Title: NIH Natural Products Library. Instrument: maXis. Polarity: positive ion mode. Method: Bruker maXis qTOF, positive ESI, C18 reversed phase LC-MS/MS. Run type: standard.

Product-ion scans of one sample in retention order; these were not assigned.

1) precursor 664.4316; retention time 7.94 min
TALL [> 30 %]: 664.4376; 311.2897
MEDIUM [10–30 %]: 662.4916; 662.3585; 661.4634; 661.4265; 620.9420; 602.4100; 525.3079; 356.1751; 298.2681; 289.1646; 283.2604; 129.1475

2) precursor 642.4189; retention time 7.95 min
TALL [> 30 %]: 642.4199
SHORT [≤ 10 %]: 621.4315; 594.5549; 462.0925; 433.1968; 385.2225; 375.2256; 284.2658; 283.2622; 256.1316; 255.2405; 238.9089; 226.9544; 133.0852

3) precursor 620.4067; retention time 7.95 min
TALL [> 30 %]: 620.4125
MEDIUM [10–30 %]: 240.9638
SHORT [≤ 10 %]: 617.3177; 589.5814; 579.3234; 577.3405; 572.4315; 565.1629; 478.3364; 325.3968; 309.1930; 217.0826; 184.8942; 133.0921

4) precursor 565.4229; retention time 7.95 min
TALL [> 30 %]: 563.3758
MEDIUM [10–30 %]: 562.8694; 549.0525; 507.3129; 295.1510; 282.2931; 255.3136; 229.2418; 215.0961; 207.0694; 194.0547; 181.0900; 179.0735; 135.0833

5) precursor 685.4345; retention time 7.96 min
TALL [> 30 %]: 685.4318; 683.5386; 682.3877; 623.6562; 467.4085; 430.0942; 415.2106; 386.2427; 341.0248; 327.2880; 253.2982; 221.0772; 133.9821; 96.9028

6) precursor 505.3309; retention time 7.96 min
TALL [> 30 %]: 505.3368; 503.1882; 389.1976; 296.1846; 250.1091; 225.0275; 197.0801; 184.8960
MEDIUM [10–30 %]: 466.2002; 403.2332; 371.1653; 287.8116; 252.8866; 139.9541

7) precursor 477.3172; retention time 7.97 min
TALL [> 30 %]: 477.3124; 475.4246; 475.3027; 365.1890; 313.2696; 299.1859; 281.2953; 174.1173; 172.1082; 154.0745; 153.0607
MEDIUM [10–30 %]: 373.2852; 171.0648; 121.0674

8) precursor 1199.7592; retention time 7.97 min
TALL [> 30 %]: 1199.7716
SHORT [≤ 10 %]: 1196.0111; 922.5699; 764.0822; 732.4256; 730.2870; 620.2833; 564.2397; 563.2501; 465.2323; 226.9532; 219.1728; 203.1559; 130.8333

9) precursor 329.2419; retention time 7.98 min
TALL [> 30 %]: 327.3350; 240.2701
MEDIUM [10–30 %]: 327.3674; 326.3886; 267.1151; 261.1280; 253.1337; 194.0992; 163.1092; 153.1248

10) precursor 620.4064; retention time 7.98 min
TALL [> 30 %]: 620.4086
MEDIUM [10–30 %]: 618.4349; 617.4215; 213.0723
SHORT [≤ 10 %]: 617.3314; 477.3403; 386.1803; 365.0636; 320.2191; 268.2254; 242.9597; 172.1897; 144.0786; 131.0633

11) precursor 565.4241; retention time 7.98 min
TALL [> 30 %]: 565.4288; 563.3821; 562.4190; 562.3847; 458.2545; 369.2135; 281.2900; 235.0703; 226.9544; 197.0816
MEDIUM [10–30 %]: 217.0974; 209.1568; 140.9873; 107.0927

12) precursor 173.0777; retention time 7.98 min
TALL [> 30 %]: 170.1015; 160.0995; 159.0937; 158.1151; 156.0597; 146.0875; 145.0789; 128.0616
MEDIUM [10–30 %]: 161.1300

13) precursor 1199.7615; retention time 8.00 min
TALL [> 30 %]: 1199.7640
MEDIUM [10–30 %]: 921.5496
SHORT [≤ 10 %]: 1197.8756; 1197.7632; 1109.9316; 1085.8225; 789.4597; 731.4310; 730.3226; 677.7243; 676.3779; 583.2543; 379.9057; 205.1180

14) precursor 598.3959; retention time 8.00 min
TALL [> 30 %]: 598.3990
MEDIUM [10–30 %]: 365.2369
SHORT [≤ 10 %]: 596.4680; 581.5349; 542.4322; 518.4648; 341.3639; 333.2021; 302.2269; 284.2576; 226.9548; 225.1125; 173.1497; 164.9191

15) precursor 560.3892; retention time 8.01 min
TALL [> 30 %]: 560.3862; 558.5090; 558.3879; 448.3018; 448.2683; 388.2644; 254.1360; 238.2180; 236.1289; 205.1268; 184.8864
MEDIUM [10–30 %]: 557.3056; 257.1651; 191.0448

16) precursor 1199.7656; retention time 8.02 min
TALL [> 30 %]: 1199.7693
SHORT [≤ 10 %]: 1142.8210; 1091.0953; 924.6223; 788.5206; 601.2086; 521.1647; 386.9166; 356.8701; 267.0276; 254.8882; 219.2054; 219.1724; 207.1042

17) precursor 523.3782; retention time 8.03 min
TALL [> 30 %]: 523.3853; 391.1153; 270.3212; 184.8904
MEDIUM [10–30 %]: 520.4835; 438.7746; 333.1876; 270.9676; 252.8756; 218.9786; 213.0174; 192.9366; 171.0583; 118.1033

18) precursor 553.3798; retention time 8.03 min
TALL [> 30 %]: 553.3828; 550.6261
MEDIUM [10–30 %]: 551.6313; 443.2760; 391.2861; 298.3504; 266.9691
SHORT [≤ 10 %]: 540.4039; 516.1381; 504.3863; 485.2703; 267.1252; 266.8358; 126.0942

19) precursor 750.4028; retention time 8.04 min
TALL [> 30 %]: 711.3809; 710.3855; 709.3831
MEDIUM [10–30 %]: 712.3822; 695.3504; 694.3580; 693.3487
SHORT [≤ 10 %]: 713.3861; 696.3505; 653.3252; 631.4278; 505.1854; 489.1758; 387.2058

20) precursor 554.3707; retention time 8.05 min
TALL [> 30 %]: 554.3756
MEDIUM [10–30 %]: 552.3785; 551.6287; 392.2832
SHORT [≤ 10 %]: 488.3491; 469.4604; 465.2653; 421.2316; 391.2951; 313.1707; 298.3404; 275.0918; 179.0740; 156.9564

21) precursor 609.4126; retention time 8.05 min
TALL [> 30 %]: 609.4160; 282.2738
MEDIUM [10–30 %]: 606.8992; 606.4335; 606.3858; 592.6753; 545.3849; 371.1680; 369.1945; 297.1830; 283.2608; 253.2072; 202.9125; 129.9881

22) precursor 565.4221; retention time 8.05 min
TALL [> 30 %]: 565.4273; 563.3713; 226.9510
MEDIUM [10–30 %]: 563.2988; 562.3762; 532.3684; 529.7743; 374.9685; 369.2060; 312.3270; 245.1022; 240.9570; 240.0958; 107.0477

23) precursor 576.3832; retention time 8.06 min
TALL [> 30 %]: 576.3813
MEDIUM [10–30 %]: 574.4413; 452.2045; 285.8204; 158.9712; 122.0991; 118.1250
SHORT [≤ 10 %]: 572.3285; 560.1807; 516.8533; 449.2088; 419.2162; 308.8336; 282.3050

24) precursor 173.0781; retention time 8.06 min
TALL [> 30 %]: 159.0931; 158.1005; 156.0779; 153.1597; 144.0862; 115.0563

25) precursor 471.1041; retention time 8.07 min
TALL [> 30 %]: 172.1152
MEDIUM [10–30 %]: 471.0998; 441.3505; 404.0495; 360.1637; 218.0782; 215.9467; 198.9541; 197.1447; 179.0684; 173.1299; 173.1130; 173.0266; 116.0563

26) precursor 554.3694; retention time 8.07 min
TALL [> 30 %]: 554.3703; 551.6320
MEDIUM [10–30 %]: 552.6440; 552.3685; 552.3407; 547.8597; 469.6883; 391.2741; 309.2810; 271.1605; 227.0267; 215.1811; 162.9620; 117.0888

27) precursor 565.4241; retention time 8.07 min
TALL [> 30 %]: 565.4276; 563.3779; 158.9648
MEDIUM [10–30 %]: 562.3950; 533.3599; 532.3749; 531.8920; 496.3081; 457.2378; 372.1752; 328.1857; 239.8796; 138.0630; 132.9890

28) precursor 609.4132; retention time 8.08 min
TALL [> 30 %]: 609.4179
MEDIUM [10–30 %]: 284.2643
SHORT [≤ 10 %]: 607.5201; 607.4246; 607.3778; 539.4048; 537.2806; 387.1435; 369.2003; 313.2770; 310.2969; 184.1321; 136.1155; 135.0002

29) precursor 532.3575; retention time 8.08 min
TALL [> 30 %]: 532.3599; 495.2946
MEDIUM [10–30 %]: 529.4149; 529.3034; 516.3414; 496.3165; 492.8139; 481.2013; 217.9548; 144.0740; 123.1260
SHORT [≤ 10 %]: 372.1637; 183.0857; 142.9486

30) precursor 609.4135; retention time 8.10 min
TALL [> 30 %]: 609.4146
MEDIUM [10–30 %]: 607.4950; 437.2412; 286.9987; 285.2682; 283.2646; 242.9636; 178.8819; 158.9572; 144.0739; 139.0468; 136.1140; 134.0997; 133.0876
